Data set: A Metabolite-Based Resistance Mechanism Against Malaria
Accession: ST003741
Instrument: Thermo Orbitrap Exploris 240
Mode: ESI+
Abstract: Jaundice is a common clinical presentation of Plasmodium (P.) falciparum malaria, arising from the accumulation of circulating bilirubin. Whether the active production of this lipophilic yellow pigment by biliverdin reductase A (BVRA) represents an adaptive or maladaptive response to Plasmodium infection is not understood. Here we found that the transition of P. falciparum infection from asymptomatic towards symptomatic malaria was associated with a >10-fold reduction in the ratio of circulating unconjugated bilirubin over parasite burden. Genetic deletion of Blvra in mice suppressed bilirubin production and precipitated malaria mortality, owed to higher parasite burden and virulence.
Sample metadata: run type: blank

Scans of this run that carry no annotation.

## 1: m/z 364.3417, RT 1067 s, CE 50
74.5108 0.91 / 133.7147 0.86 / 157.0288 1.00 / 240.4075 0.80 / 287.5748 0.85 / 292.5792 0.87

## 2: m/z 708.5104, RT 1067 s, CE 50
90.9373 0.24 / 160.8193 0.29 / 161.8820 0.24 / 327.0750 0.42 / 383.1396 0.38 / 410.2693 0.27 / 439.2044 0.74 / 495.2674 1.00 / 496.9349 0.26 / 551.3268 0.87 / 607.3953 0.53

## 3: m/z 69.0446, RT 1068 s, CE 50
40.3353 0.17 / 41.1232 0.18 / 42.9097 0.17 / 45.5825 0.18 / 45.9195 0.18 / 47.2006 0.18 / 48.0236 0.17 / 48.5974 0.19 / 51.1290 0.17 / 51.8776 0.19 / 51.9776 0.15 / 52.5456 0.20 / 53.3591 0.20 / 56.3643 0.19 / 56.7744 0.17 / 61.1623 0.18 / 65.0689 0.22 / 66.4771 0.18 / 69.0445 1.00

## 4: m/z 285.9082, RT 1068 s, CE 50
185.2914 0.96 / 196.2669 1.00

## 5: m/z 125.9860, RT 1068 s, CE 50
53.3683 0.88 / 75.5541 0.88 / 97.2075 1.00 / 108.0444 1.00

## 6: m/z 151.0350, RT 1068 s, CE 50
45.0335 1.00 / 59.7099 0.53 / 75.3776 0.49 / 85.8265 0.43 / 128.0199 0.75

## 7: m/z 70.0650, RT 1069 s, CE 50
69.4513 0.18 / 70.0650 1.00

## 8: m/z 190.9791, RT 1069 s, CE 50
47.6333 0.88 / 52.6767 0.91 / 58.1719 0.88 / 74.1665 1.00 / 114.2307 0.80 / 152.2537 0.83 / 180.4225 0.90

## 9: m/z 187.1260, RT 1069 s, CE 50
58.9355 0.32 / 96.0565 0.39 / 100.9575 0.33 / 101.9254 0.33 / 118.9678 0.89 / 119.9752 1.00

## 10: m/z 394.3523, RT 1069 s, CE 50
74.9611 0.92 / 109.2901 0.91 / 129.7070 0.81 / 202.4562 1.00 / 289.2194 0.95

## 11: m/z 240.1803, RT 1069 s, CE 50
52.9297 0.93 / 69.9639 0.87 / 188.8913 0.72 / 205.7933 1.00 / 211.0807 0.92

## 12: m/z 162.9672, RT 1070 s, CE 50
42.7445 0.81 / 48.5719 0.94 / 63.5361 1.00 / 131.3589 0.84

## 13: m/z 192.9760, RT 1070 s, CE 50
44.6982 0.98 / 44.9644 0.86 / 59.1799 1.00 / 75.8478 0.96 / 85.8351 0.98 / 129.7333 0.91 / 138.4525 0.87

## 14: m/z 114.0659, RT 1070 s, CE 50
44.0495 0.98 / 72.0809 0.20 / 114.0663 1.00

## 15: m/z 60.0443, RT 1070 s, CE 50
42.0339 0.01 / 43.0178 0.35 / 60.0443 1.00

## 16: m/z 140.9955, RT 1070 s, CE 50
47.9260 0.62 / 51.5657 0.62 / 53.7558 0.75 / 78.3267 0.61 / 114.2602 0.63 / 117.9697 1.00

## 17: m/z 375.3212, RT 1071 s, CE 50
53.5363 0.91 / 74.1667 0.85 / 110.8580 0.89 / 115.6823 1.00 / 116.6500 0.89 / 118.6938 0.90 / 121.3003 0.94 / 126.7258 0.99 / 128.5320 0.95 / 134.1216 0.95

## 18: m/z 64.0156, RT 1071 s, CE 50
44.4745 0.87 / 47.4807 0.88 / 48.0840 0.85 / 56.8456 1.00 / 62.5148 0.91

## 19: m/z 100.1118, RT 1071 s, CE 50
55.0540 0.25 / 100.1119 1.00

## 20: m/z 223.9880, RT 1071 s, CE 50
50.2433 0.91 / 51.6165 0.90 / 67.6091 0.95 / 85.5780 1.00 / 100.1796 0.96 / 125.5928 0.81

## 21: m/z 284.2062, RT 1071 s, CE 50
98.6078 0.86 / 147.4828 0.86 / 267.4712 1.00

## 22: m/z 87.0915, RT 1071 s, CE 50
41.2057 0.22 / 41.7786 0.25 / 42.1497 0.24 / 59.8896 0.25 / 70.0651 0.49 / 87.0917 1.00

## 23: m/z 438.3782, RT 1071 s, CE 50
71.0285 0.74 / 78.4207 0.81 / 80.7763 0.73 / 83.5212 0.82 / 114.8783 0.81 / 206.6487 0.86 / 222.9358 0.80 / 280.4977 1.00

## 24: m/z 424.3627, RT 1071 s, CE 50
53.2366 0.87 / 63.2564 1.00 / 65.2928 0.94 / 83.5050 0.92

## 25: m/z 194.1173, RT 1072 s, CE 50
58.0651 0.25 / 107.0494 0.32 / 135.0441 1.00 / 194.1176 0.59

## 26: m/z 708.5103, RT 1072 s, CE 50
325.2207 0.23 / 327.0778 0.79 / 383.1418 0.64 / 439.2032 0.68 / 486.8988 0.26 / 495.2672 0.97 / 536.1928 0.27 / 551.3275 1.00 / 576.9946 0.25 / 607.3937 0.39

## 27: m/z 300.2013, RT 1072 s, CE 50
68.4135 0.93 / 194.0643 1.00

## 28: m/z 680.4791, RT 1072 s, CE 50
79.9996 0.79 / 90.0052 0.75 / 102.8228 0.78 / 252.7105 1.00 / 650.2526 0.98

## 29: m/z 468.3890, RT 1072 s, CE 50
54.4721 0.80 / 69.6772 0.79 / 93.1998 0.86 / 109.7796 1.00 / 142.8096 0.81 / 148.6833 0.98 / 151.4510 0.82 / 173.8635 0.88 / 184.7647 1.00 / 277.2869 0.86

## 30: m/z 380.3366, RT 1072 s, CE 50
55.0662 0.96 / 118.8958 0.77 / 126.1307 1.00 / 298.8215 0.79 / 349.1241 0.85

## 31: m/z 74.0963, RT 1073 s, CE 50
46.0651 0.10 / 74.0964 1.00

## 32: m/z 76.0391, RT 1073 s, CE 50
70.0052 0.43 / 76.0393 1.00

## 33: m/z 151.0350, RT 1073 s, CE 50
45.0335 1.00 / 48.5290 0.55 / 56.4540 0.52 / 73.8853 0.62 / 100.7921 0.46 / 111.4345 0.48

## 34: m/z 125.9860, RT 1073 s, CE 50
63.0294 0.96 / 64.9580 0.91 / 100.1266 1.00

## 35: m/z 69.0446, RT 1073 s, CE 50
40.3912 0.12 / 44.9785 0.12 / 45.7859 0.13 / 48.7087 0.12 / 49.1260 0.14 / 50.2011 0.12 / 50.8179 0.12 / 51.4126 0.14 / 52.5591 0.12 / 53.7714 0.14 / 54.4931 0.12 / 55.1636 0.14 / 55.7178 0.13 / 56.0538 0.13 / 56.6670 0.13 / 56.7113 0.15 / 57.4799 0.13 / 64.1258 0.12 / 65.0416 0.13 / 66.9837 0.11 / 67.0177 0.12 / 69.0447 1.00

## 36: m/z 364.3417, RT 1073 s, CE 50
65.7972 0.77 / 71.5900 0.79 / 101.8293 0.80 / 124.0199 0.78 / 168.2717 0.83 / 212.5510 1.00 / 214.6167 0.71 / 273.1700 0.74

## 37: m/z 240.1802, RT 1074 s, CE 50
57.3259 0.88 / 63.0732 0.81 / 97.9848 0.88 / 220.6032 0.86 / 222.0525 1.00

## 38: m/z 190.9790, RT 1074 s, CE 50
56.4958 0.80 / 59.5069 0.83 / 75.6087 0.90 / 81.7536 0.86 / 82.0303 1.00 / 94.6484 0.83 / 117.9279 0.93

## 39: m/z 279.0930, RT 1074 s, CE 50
68.9398 1.00 / 94.9039 1.00 / 213.2644 0.97 / 254.8386 0.96 / 279.0904 0.94

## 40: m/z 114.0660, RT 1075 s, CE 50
44.0494 1.00 / 72.0808 0.29 / 101.9438 0.15 / 114.0663 0.94

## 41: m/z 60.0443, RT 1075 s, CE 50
42.0338 0.01 / 43.0178 0.35 / 60.0443 1.00

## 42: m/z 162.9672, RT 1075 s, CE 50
48.1214 1.00 / 53.2407 0.98

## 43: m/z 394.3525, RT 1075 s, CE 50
306.0933 0.82 / 341.0201 0.96 / 354.8760 1.00 / 357.2579 0.92

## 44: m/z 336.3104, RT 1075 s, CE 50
52.7752 0.85 / 62.1096 0.89 / 97.5295 0.90 / 226.3296 0.86 / 259.7228 0.76 / 321.6795 1.00

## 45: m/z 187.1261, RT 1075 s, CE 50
94.9517 0.28 / 118.9676 0.50 / 119.9754 1.00 / 141.9831 0.25

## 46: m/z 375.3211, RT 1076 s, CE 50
74.4941 0.88 / 125.2357 1.00

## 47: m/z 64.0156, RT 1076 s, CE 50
40.1703 0.77 / 42.0359 0.71 / 42.1377 0.83 / 42.3221 0.99 / 42.7660 0.93 / 43.0162 0.76 / 44.9159 0.76 / 45.7024 0.84 / 45.9286 0.73 / 46.2428 0.85 / 46.5258 0.91 / 48.0036 0.86 / 50.8620 0.77 / 52.4788 1.00 / 52.5142 0.83 / 53.1357 0.98 / 53.1916 0.90 / 53.5955 0.77 / 53.9395 0.83 / 55.0134 0.85 / 62.1962 0.77 / 62.3598 0.84

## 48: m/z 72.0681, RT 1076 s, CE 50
41.0226 0.32 / 42.9262 0.34 / 44.0497 0.34 / 50.2147 0.37 / 55.0543 1.00

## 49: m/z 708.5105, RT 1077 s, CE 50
120.0495 0.18 / 123.0966 0.18 / 191.0785 0.18 / 221.1827 0.21 / 318.3432 0.26 / 327.0780 0.71 / 383.1416 0.59 / 439.2062 0.56 / 495.2688 1.00 / 551.3293 0.91 / 607.3967 0.55

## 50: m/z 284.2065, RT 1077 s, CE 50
54.8006 0.87 / 63.8856 0.79 / 82.2183 0.87 / 94.6653 1.00 / 101.8454 0.88 / 102.5592 0.83 / 154.0285 0.76 / 270.5909 0.90

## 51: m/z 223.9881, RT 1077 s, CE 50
72.6137 0.72 / 94.1902 1.00 / 106.2529 0.75 / 146.0786 0.71 / 146.1812 0.76

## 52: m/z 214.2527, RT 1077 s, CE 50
48.8795 0.89 / 50.1292 0.85 / 59.3724 0.80 / 62.2450 0.86 / 64.1456 0.86 / 131.5942 0.93 / 152.7727 0.85 / 177.1425 0.87 / 179.2434 0.89 / 209.7152 1.00 / 214.2518 0.98

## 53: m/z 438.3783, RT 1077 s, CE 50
52.9037 1.00 / 69.4751 0.78 / 79.7458 0.89 / 112.2997 0.85 / 339.2509 0.88 / 398.5899 0.83

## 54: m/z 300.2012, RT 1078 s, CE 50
62.2835 0.94 / 187.0749 1.00 / 272.0939 0.93

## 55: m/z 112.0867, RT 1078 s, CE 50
57.0762 0.55 / 112.0864 1.00

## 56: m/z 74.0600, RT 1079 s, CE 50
46.0650 1.00 / 74.0601 0.08

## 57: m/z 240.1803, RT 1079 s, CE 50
55.6712 0.87 / 74.7852 0.93 / 75.4655 0.89 / 76.9530 0.79 / 92.3866 0.94 / 110.5114 1.00 / 140.1530 0.92 / 191.6134 0.77

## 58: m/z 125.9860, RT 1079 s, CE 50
59.0605 0.69 / 74.1069 0.71 / 79.0440 0.80 / 79.9215 0.72 / 86.8651 0.96 / 89.0617 0.70 / 91.1092 0.72 / 97.8812 0.69 / 105.0201 0.80 / 110.1465 1.00

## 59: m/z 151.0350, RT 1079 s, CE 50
45.0334 1.00 / 75.0870 0.43 / 113.1180 0.36 / 140.8753 0.44

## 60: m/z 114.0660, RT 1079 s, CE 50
44.0495 0.96 / 72.0811 0.19 / 114.0663 1.00

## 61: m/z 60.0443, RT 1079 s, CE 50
42.0338 0.02 / 43.0178 0.35 / 60.0443 1.00

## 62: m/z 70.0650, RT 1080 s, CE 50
70.0650 1.00

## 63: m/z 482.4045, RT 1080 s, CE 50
54.0787 1.00 / 119.1015 0.90 / 123.8856 0.91 / 276.9587 1.00
